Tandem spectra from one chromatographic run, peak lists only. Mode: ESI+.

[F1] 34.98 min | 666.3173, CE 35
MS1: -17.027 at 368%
{"mz": [397.3196, 404.1467, 425.8824, 444.1683, 450.7960, 476.1682, 483.5585, 486.3954, 490.2823, 495.2000, 509.8524, 520.3690, 528.0840, 536.2172, 537.6058, 550.4020, 565.7034, 622.6703, 629.9435, 631.3383, 633.5024, 634.7504, 639.3200, 641.6821, 647.5147, 648.3410, 650.0207, 652.7318], "intensity": [180, 129, 100, 201, 123, 192, 131, 90, 155, 128, 109, 100, 214, 337, 174, 92, 296, 112, 153, 87, 189, 927, 111, 332, 188, 1000, 148, 79]}

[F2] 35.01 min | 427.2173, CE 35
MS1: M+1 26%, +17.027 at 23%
{"mz": [132.9802, 173.1443, 179.1314, 219.1269, 249.0124, 264.2552, 265.1559, 268.9984, 270.1963, 273.0007, 288.1658, 295.1448, 303.1640, 304.3099, 306.2988, 312.2547, 323.1977, 335.1149, 339.2218, 353.2796, 365.1150, 381.0308, 382.2637, 383.3384, 391.0376, 392.0657, 404.9358, 409.1330], "intensity": [238, 88, 69, 72, 82, 273, 246, 148, 85, 154, 467, 689, 89, 62, 239, 94, 121, 430, 111, 68, 97, 237, 162, 89, 258, 123, 74, 1000]}

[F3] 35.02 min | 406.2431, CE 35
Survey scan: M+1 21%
{"mz": [127.0163, 133.0094, 149.9632, 157.9512, 175.0851, 181.1267, 199.0052, 240.9856, 244.0564, 257.8690, 258.9250, 274.0932, 277.0786, 295.1140, 298.9087, 331.2191, 332.0613, 345.1866, 353.1337, 360.2333, 361.0921, 362.1431, 370.0064, 371.2180, 375.4436, 388.1299, 388.9342, 397.7813], "intensity": [72, 87, 62, 65, 829, 91, 78, 66, 265, 101, 1000, 167, 81, 899, 99, 86, 68, 118, 231, 113, 131, 384, 97, 80, 103, 789, 132, 125]}

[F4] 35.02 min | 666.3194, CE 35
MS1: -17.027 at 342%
{"mz": [239.8287, 340.0449, 347.3456, 366.0519, 378.9980, 403.4304, 415.9032, 441.1759, 460.8264, 469.5406, 484.8407, 490.5046, 504.0516, 515.9118, 520.5522, 537.1904, 540.0660, 558.8548, 579.1955, 584.8833, 601.6590, 606.1420, 612.0274, 621.8729, 630.2184, 637.6213, 648.4005, 653.0351], "intensity": [260, 208, 189, 372, 171, 170, 443, 431, 375, 184, 295, 347, 565, 404, 285, 312, 285, 215, 215, 684, 516, 171, 205, 738, 377, 374, 1000, 223]}

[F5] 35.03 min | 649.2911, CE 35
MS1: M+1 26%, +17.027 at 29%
{"mz": [211.1809, 271.1432, 320.1700, 342.7900, 402.2171, 439.8024, 450.3871, 473.3046, 487.3336, 488.2053, 517.8049, 521.2460, 525.0209, 534.5576, 544.0114, 544.9405, 554.5113, 564.2113, 572.6353, 581.0328, 606.2817, 614.7980, 618.5014, 621.3630, 629.8029, 631.5635, 632.2105, 636.0667], "intensity": [131, 165, 122, 155, 113, 115, 158, 279, 378, 114, 228, 269, 209, 144, 275, 300, 171, 130, 235, 143, 125, 137, 211, 133, 217, 1000, 574, 174]}

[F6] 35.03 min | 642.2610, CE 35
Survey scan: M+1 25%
{"mz": [278.0780, 301.0210, 303.2956, 308.2528, 311.1532, 317.1945, 346.3389, 375.1995, 427.1125, 466.1559, 479.4442, 480.3784, 503.3783, 508.4606, 509.3828, 510.5655, 513.3584, 544.1923, 551.9308, 567.1486, 567.8737, 574.0158, 578.9417, 603.9290, 606.4481, 624.2311, 625.9379, 633.5621], "intensity": [161, 182, 296, 148, 300, 151, 278, 159, 171, 250, 374, 406, 182, 404, 620, 178, 598, 312, 149, 464, 227, 218, 160, 199, 322, 1000, 232, 187]}

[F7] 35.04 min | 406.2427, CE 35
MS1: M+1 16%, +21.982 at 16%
{"mz": [132.9685, 150.0908, 175.1203, 177.0476, 180.9402, 190.8854, 198.8822, 212.9854, 241.0680, 244.0635, 257.7429, 258.8136, 274.1197, 294.3577, 295.0266, 344.2640, 352.9242, 358.3523, 359.6778, 360.7365, 362.0330, 363.1836, 370.3664, 374.0804, 376.2901, 388.2631, 389.2807, 396.9370], "intensity": [99, 77, 474, 48, 81, 51, 51, 51, 109, 131, 43, 872, 65, 116, 1000, 51, 102, 64, 44, 45, 85, 43, 53, 43, 49, 417, 63, 76]}

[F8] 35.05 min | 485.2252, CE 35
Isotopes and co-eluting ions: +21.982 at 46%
{"mz": [146.9413, 162.8243, 172.9970, 191.0995, 209.0089, 259.2968, 296.1768, 302.7257, 305.0114, 308.9182, 321.1967, 323.2687, 327.1531, 335.3153, 338.8702, 341.3537, 353.2086, 424.2245, 439.2740, 440.8981, 455.1189, 466.3602, 467.2169, 468.3506, 474.1852, 474.9373, 476.2845, 477.1685], "intensity": [470, 270, 333, 611, 133, 100, 106, 186, 496, 254, 208, 815, 130, 177, 1000, 103, 847, 125, 108, 173, 133, 735, 885, 320, 180, 157, 183, 241]}

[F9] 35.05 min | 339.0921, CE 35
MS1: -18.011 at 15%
{"mz": [144.9108, 158.9880, 162.9720, 176.9408, 201.0342, 295.1826, 303.0311, 321.1559, 329.9510], "intensity": [49, 53, 85, 467, 92, 49, 93, 1000, 66]}

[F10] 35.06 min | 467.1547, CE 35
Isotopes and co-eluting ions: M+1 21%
{"mz": [137.0759, 194.9208, 274.9475, 287.1125, 301.1264, 305.0912, 337.2048, 431.1163, 448.2643, 449.1722], "intensity": [60, 48, 45, 51, 75, 1000, 73, 59, 80, 198]}

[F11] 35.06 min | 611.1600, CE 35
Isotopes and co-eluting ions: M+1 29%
{"mz": [473.2021, 474.2241, 491.1794, 527.1395, 545.1702, 546.1976, 557.1741, 575.2416, 576.2114, 593.2280, 594.1678], "intensity": [289, 79, 115, 74, 117, 40, 58, 239, 74, 1000, 270]}

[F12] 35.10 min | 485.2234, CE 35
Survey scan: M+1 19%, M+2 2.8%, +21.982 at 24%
{"mz": [144.9667, 146.8941, 162.9646, 191.0538, 258.7963, 287.1071, 303.0092, 305.0908, 308.2514, 308.8793, 320.1548, 320.9538, 322.1800, 323.0004, 335.1967, 338.3114, 338.9380, 346.9888, 353.2034, 400.1554, 406.6510, 418.6693, 440.7068, 449.1132, 463.1746, 466.2927, 467.3435, 468.3022], "intensity": [87, 1000, 238, 273, 63, 88, 73, 285, 75, 711, 185, 840, 66, 231, 99, 146, 883, 70, 612, 59, 63, 69, 88, 67, 156, 738, 437, 85]}

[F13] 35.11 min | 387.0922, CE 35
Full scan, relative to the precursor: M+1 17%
{"mz": [127.0400, 231.0889, 248.9384, 301.1483, 343.1901, 351.0586, 368.4434, 369.1997], "intensity": [40, 58, 105, 65, 1000, 158, 62, 295]}

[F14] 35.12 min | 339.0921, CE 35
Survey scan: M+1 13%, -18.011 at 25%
{"mz": [158.8237, 162.8685, 177.0728, 200.9282, 219.0337, 261.0997, 264.1008, 291.1666, 295.2170, 302.8216, 321.2711, 326.9358], "intensity": [42, 87, 492, 90, 149, 139, 43, 80, 69, 142, 1000, 48]}

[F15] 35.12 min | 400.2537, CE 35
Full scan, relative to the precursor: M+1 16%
{"mz": [193.0460, 354.2505, 354.9066, 382.1460], "intensity": [1000, 88, 768, 113]}

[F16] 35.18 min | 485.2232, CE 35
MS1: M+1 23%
{"mz": [145.0323, 146.8929, 155.1837, 162.8402, 172.9724, 191.0617, 286.8149, 302.9162, 305.0283, 308.0692, 308.8800, 320.0628, 320.8602, 322.2943, 323.1948, 334.3162, 338.9276, 353.0499, 363.3336, 448.3434, 466.3531, 467.3372], "intensity": [67, 850, 43, 147, 114, 212, 103, 135, 167, 142, 611, 102, 1000, 80, 100, 59, 994, 452, 40, 90, 266, 259]}

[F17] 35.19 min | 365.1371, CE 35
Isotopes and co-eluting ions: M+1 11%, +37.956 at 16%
{"mz": [235.0697, 347.2403], "intensity": [1000, 422]}

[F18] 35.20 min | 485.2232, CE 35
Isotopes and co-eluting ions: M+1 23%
{"mz": [146.8510, 147.9637, 156.1473, 162.8776, 163.8520, 191.0466, 264.1139, 304.9889, 306.1025, 308.2942, 309.0562, 309.9618, 320.6882, 321.8606, 323.0059, 324.0508, 329.9984, 334.9830, 338.8940, 339.9393, 352.9800, 354.1035, 357.1768, 396.1760, 439.8439, 442.3748, 467.1866, 468.3187], "intensity": [818, 313, 108, 189, 174, 244, 130, 130, 319, 240, 222, 398, 595, 602, 294, 355, 134, 179, 919, 637, 223, 640, 122, 127, 126, 139, 465, 1000]}

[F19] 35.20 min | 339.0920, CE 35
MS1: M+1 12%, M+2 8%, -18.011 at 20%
{"mz": [144.9083, 163.0180, 177.0028, 219.1310, 261.0908, 291.2092, 292.8484, 294.2890, 295.2405, 302.9457, 321.0966], "intensity": [63, 101, 550, 98, 98, 58, 45, 59, 62, 91, 1000]}

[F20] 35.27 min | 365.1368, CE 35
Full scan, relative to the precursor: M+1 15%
{"mz": [235.0236, 346.2310, 347.2069], "intensity": [1000, 193, 535]}

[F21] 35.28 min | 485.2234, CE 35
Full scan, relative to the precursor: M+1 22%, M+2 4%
{"mz": [146.9205, 163.0415, 191.0031, 286.9612, 288.1138, 303.1466, 305.1383, 306.1523, 309.2593, 310.0973, 320.9131, 321.8117, 323.0487, 324.1685, 336.1401, 338.9283, 339.9999, 353.0726, 353.9866, 357.1193, 411.3731, 442.2767, 448.2685, 456.1664, 458.1640, 467.3074, 468.1483, 476.8464], "intensity": [660, 117, 166, 116, 142, 103, 171, 164, 309, 143, 464, 478, 177, 373, 121, 1000, 457, 170, 310, 160, 126, 200, 102, 563, 106, 294, 828, 169]}

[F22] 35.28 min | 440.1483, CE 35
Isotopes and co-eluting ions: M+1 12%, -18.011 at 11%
{"mz": [422.2164, 423.1638], "intensity": [1000, 102]}

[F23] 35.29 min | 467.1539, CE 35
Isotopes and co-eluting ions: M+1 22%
{"mz": [137.0309, 138.9860, 286.2016, 287.1365, 301.1000, 305.2155, 431.1745, 444.3603, 448.2846, 449.2991, 450.1993], "intensity": [120, 44, 42, 57, 119, 1000, 56, 44, 80, 133, 43]}

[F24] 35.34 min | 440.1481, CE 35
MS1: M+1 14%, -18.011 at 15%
{"mz": [422.1907, 423.1621], "intensity": [1000, 91]}

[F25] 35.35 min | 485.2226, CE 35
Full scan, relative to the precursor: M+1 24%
{"mz": [146.1775, 146.9384, 147.8818, 162.9541, 287.0698, 287.9733, 300.1370, 305.1671, 309.8174, 320.7707, 321.8146, 323.0875, 324.0680, 335.1844, 336.3085, 338.9158, 339.9163, 354.1030, 371.1701, 424.2758, 442.3758, 450.4033, 456.0957, 464.9848, 467.4134, 468.2953, 470.2917, 476.2730], "intensity": [202, 686, 466, 297, 341, 174, 142, 205, 473, 742, 766, 223, 296, 212, 214, 1000, 391, 517, 352, 177, 247, 187, 182, 199, 335, 832, 136, 174]}

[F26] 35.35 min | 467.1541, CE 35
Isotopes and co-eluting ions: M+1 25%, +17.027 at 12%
{"mz": [137.0778, 287.1805, 301.0768, 305.0775, 448.2284, 449.1546, 450.2778], "intensity": [125, 44, 136, 1000, 84, 131, 46]}

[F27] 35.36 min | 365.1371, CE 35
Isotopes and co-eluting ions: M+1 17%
{"mz": [235.0149, 303.2943, 318.1388, 346.3163, 347.1786, 356.0422], "intensity": [1000, 48, 50, 287, 667, 123]}

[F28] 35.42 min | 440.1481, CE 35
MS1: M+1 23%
{"mz": [422.2123, 423.2769], "intensity": [1000, 107]}

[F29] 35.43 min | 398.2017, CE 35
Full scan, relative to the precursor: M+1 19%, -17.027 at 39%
{"mz": [162.8831, 201.0588, 218.9844, 230.9498, 258.2567, 258.9170, 294.8984, 312.8539, 362.9925, 380.4359, 381.2969], "intensity": [43, 128, 166, 49, 120, 237, 1000, 110, 104, 186, 50]}

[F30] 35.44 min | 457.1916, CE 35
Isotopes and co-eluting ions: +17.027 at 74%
{"mz": [439.1519], "intensity": [1000]}

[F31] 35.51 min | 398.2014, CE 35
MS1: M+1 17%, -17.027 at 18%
{"mz": [114.9649, 200.9467, 218.9873, 231.0371, 258.8506, 294.3163, 295.0436, 312.8347, 362.9767, 379.2606, 380.4221, 381.1421], "intensity": [65, 176, 185, 59, 318, 130, 1000, 154, 95, 50, 98, 68]}

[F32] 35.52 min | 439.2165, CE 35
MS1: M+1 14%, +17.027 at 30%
{"mz": [243.1973, 259.0543, 260.0921, 277.1554, 289.0114, 306.3098, 307.1641, 341.1557, 359.2694, 393.1665, 396.1838, 403.1115, 404.4094, 408.2845, 420.4359, 421.2730, 422.2043, 430.0305], "intensity": [65, 120, 110, 71, 70, 61, 113, 202, 274, 93, 204, 86, 69, 45, 197, 1000, 151, 95]}

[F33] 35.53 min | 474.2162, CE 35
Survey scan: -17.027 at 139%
{"mz": [308.1281, 320.8821, 327.1664, 338.3078, 338.9555, 342.1839, 345.1230, 399.2383, 455.4781, 456.3020, 456.9063], "intensity": [66, 237, 364, 65, 481, 43, 1000, 84, 93, 366, 286]}

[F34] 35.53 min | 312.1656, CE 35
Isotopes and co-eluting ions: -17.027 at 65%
{"mz": [294.2892, 295.0187, 303.1200], "intensity": [413, 1000, 48]}

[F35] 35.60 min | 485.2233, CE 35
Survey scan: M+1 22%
{"mz": [145.1070, 147.0639, 162.9087, 172.9316, 191.0685, 285.0899, 286.9329, 302.2027, 302.9995, 305.0316, 306.7715, 308.1816, 308.9913, 320.8073, 322.8239, 335.0709, 338.8898, 353.0054, 363.1870, 449.1052, 466.5023, 467.1967, 470.2696], "intensity": [87, 425, 205, 98, 130, 82, 95, 47, 48, 277, 75, 41, 495, 1000, 134, 43, 950, 598, 43, 88, 160, 134, 43]}

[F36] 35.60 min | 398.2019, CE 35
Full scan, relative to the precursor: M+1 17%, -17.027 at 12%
{"mz": [114.9839, 163.0128, 200.8873, 219.0150, 258.1614, 258.8301, 294.3442, 294.9793, 312.2562, 313.0347, 362.2943, 363.0826], "intensity": [42, 41, 178, 274, 81, 261, 233, 1000, 76, 103, 41, 75]}

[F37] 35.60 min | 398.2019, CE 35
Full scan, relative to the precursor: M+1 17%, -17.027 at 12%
{"mz": [134.9764, 163.0865, 193.0578, 213.0831, 231.0942, 237.0340, 238.1008, 243.0762, 346.3687, 347.0868, 364.2709, 364.9279, 382.1156, 382.8281], "intensity": [431, 64, 49, 99, 247, 120, 43, 51, 47, 390, 141, 1000, 51, 176]}

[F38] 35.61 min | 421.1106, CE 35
{"mz": [377.1842], "intensity": [1000]}

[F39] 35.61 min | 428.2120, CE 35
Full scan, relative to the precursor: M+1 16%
{"mz": [135.0663, 150.1265, 168.9609, 213.0974, 231.0454, 243.1533, 295.1148, 296.1596, 302.9626, 328.9331, 347.0165, 364.3655, 365.0934, 392.4507, 409.2885, 410.2219], "intensity": [1000, 50, 42, 338, 349, 109, 671, 331, 44, 119, 500, 83, 419, 58, 77, 133]}

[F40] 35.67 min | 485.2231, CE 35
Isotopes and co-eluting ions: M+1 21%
{"mz": [144.9445, 146.9354, 162.8353, 191.1124, 286.9736, 303.1094, 304.9788, 308.9196, 319.7255, 320.9999, 335.0512, 338.8743, 353.0630, 466.8876, 468.8941], "intensity": [144, 722, 180, 82, 118, 91, 237, 400, 72, 915, 53, 1000, 331, 216, 70]}

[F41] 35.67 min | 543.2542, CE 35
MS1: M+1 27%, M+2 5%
{"mz": [160.9976], "intensity": [1000]}

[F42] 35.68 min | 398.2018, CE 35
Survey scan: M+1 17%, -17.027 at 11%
{"mz": [135.0276, 213.1084, 231.1103, 237.0188, 243.1046, 346.9409, 364.3187, 364.9496, 366.1424, 382.8819], "intensity": [455, 91, 267, 47, 62, 473, 132, 1000, 46, 188]}

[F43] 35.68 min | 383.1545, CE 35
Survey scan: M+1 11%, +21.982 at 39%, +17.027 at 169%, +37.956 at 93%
{"mz": [205.0269, 213.2201, 217.2208, 221.1093, 233.2222, 248.1709, 268.1090, 280.9632, 282.1552, 286.8789, 293.2505, 302.1790, 324.2073, 325.1539, 337.3642, 339.2822, 347.1914, 348.3232, 361.3869, 365.0751, 366.2894, 371.1388, 373.7596], "intensity": [57, 66, 59, 538, 69, 91, 445, 84, 90, 40, 87, 60, 48, 47, 74, 72, 140, 63, 63, 1000, 110, 48, 92]}

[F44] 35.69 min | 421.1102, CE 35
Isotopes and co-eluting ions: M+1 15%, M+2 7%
{"mz": [377.1429], "intensity": [1000]}

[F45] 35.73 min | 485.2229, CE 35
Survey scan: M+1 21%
{"mz": [144.9818, 146.9370, 162.9813, 191.1750, 286.8377, 302.8709, 304.8083, 308.7102, 320.8003, 338.2494, 338.9967, 353.1360, 466.5409, 467.1461], "intensity": [117, 516, 171, 65, 71, 81, 200, 543, 1000, 64, 905, 142, 57, 146]}

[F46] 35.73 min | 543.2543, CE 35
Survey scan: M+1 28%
{"mz": [161.0292], "intensity": [1000]}

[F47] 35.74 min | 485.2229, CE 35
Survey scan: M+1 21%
{"mz": [146.9024, 148.1785, 238.1748, 242.9571, 295.1850, 305.1674, 309.9690, 315.1364, 319.6594, 321.1814, 321.8984, 323.1586, 324.3847, 335.2189, 339.0572, 339.8862, 354.0562, 357.0472, 373.2514, 403.3067, 405.4011, 406.4310, 435.7906, 442.4285, 450.4718, 451.4972, 462.0407, 468.1642], "intensity": [104, 81, 196, 61, 87, 58, 88, 71, 87, 194, 324, 151, 219, 55, 1000, 128, 59, 179, 77, 103, 71, 71, 61, 113, 136, 87, 95, 639]}

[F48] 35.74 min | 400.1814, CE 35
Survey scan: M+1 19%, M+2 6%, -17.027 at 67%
{"mz": [134.9840, 213.0790, 231.0193, 243.0815, 347.1608, 364.3366, 365.0469, 382.2821, 382.9083], "intensity": [446, 91, 229, 65, 385, 112, 1000, 49, 157]}

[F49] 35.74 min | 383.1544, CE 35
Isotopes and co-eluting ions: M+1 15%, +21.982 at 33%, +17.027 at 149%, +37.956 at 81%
{"mz": [161.0390, 178.8769, 203.0491, 221.1404, 228.8027, 235.8791, 253.2332, 261.1433, 268.0952, 279.3444, 297.1642, 319.1179, 323.1318, 339.2819, 341.0020, 346.9252, 349.1777, 355.3278, 364.1909, 365.1309, 366.1510, 374.3450], "intensity": [55, 47, 40, 374, 55, 90, 65, 43, 1000, 70, 93, 61, 66, 79, 122, 67, 80, 119, 78, 688, 234, 114]}

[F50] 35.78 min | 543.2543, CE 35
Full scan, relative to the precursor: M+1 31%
{"mz": [160.9971], "intensity": [1000]}

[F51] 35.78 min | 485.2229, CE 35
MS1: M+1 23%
{"mz": [146.9811, 162.8557, 170.1547, 240.9381, 286.3306, 302.0529, 303.2675, 306.1216, 307.0020, 308.0031, 320.7026, 322.2211, 323.8839, 331.0865, 335.2124, 338.0671, 339.0941, 339.9620, 356.9347, 403.7821, 420.2852, 425.1741, 432.1217, 434.9662, 450.1677, 452.2499, 467.4188, 468.3919], "intensity": [423, 282, 310, 131, 95, 88, 115, 94, 120, 126, 390, 199, 206, 67, 211, 115, 1000, 445, 227, 163, 157, 117, 68, 85, 320, 165, 194, 812]}

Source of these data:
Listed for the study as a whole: Petroselinum crispum, blank sample
MS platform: LTQ-FT (Thermo Fisher Scientific)
Sample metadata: organism: Petroselinum crispum; cultivar: Paramount; tissue: shoot; treatment: cultivation shelf grown
Title: LC-MS analysis of parsley
Repository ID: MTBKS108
